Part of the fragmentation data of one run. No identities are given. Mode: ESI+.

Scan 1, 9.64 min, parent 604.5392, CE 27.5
- S, above 30% of base peak: 81.0702, 91.9502, 95.0861, 182.1589, 193.7923, 247.7636, 288.2427, 334.0459, 531.9155, 604.5402

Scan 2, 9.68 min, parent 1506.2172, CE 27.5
- S, above 30% of base peak: 184.0740
- W, below 5%: 753.6152

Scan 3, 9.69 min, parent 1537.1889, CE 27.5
- S, above 30% of base peak: 184.0740

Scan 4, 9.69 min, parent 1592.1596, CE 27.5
- S, above 30% of base peak: 184.0740

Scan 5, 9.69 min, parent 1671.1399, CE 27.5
- S, above 30% of base peak: 184.0739
- W, below 5%: 125.0003, 784.5862

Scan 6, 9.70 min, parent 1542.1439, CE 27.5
- S, above 30% of base peak: 184.0740
- W, below 5%: 125.0003

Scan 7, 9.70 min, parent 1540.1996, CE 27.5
- S, above 30% of base peak: 184.0739
- M, 5-30%: 185.0775, 186.0782
- W, below 5%: 125.0002

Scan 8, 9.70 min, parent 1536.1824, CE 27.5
- S, above 30% of base peak: 184.0739

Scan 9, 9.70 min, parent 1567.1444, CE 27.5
- S, above 30% of base peak: 184.0740
- W, below 5%: 185.0775

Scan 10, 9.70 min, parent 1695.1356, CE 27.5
- S, above 30% of base peak: 184.0740
- M, 5-30%: 146.9824, 623.5029, 624.5067, 747.4961
- W, below 5%: 124.9998, 748.5014, 806.5762, 807.5789, 808.5865

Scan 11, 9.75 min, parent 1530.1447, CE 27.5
- S, above 30% of base peak: 184.0739

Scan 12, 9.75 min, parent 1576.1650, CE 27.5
- S, above 30% of base peak: 184.0740
- W, below 5%: 198.0895

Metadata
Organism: Mus musculus
Acquired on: Thermo Q Exactive Orbitrap
This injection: medium: control diet; material: blood plasma; treatment: vehicle; sample source: Plasma; diet: ctrl; chromatography: Reversed phase; Thermo Acclaim C30 (150 x 2.1mm,3um)
Title: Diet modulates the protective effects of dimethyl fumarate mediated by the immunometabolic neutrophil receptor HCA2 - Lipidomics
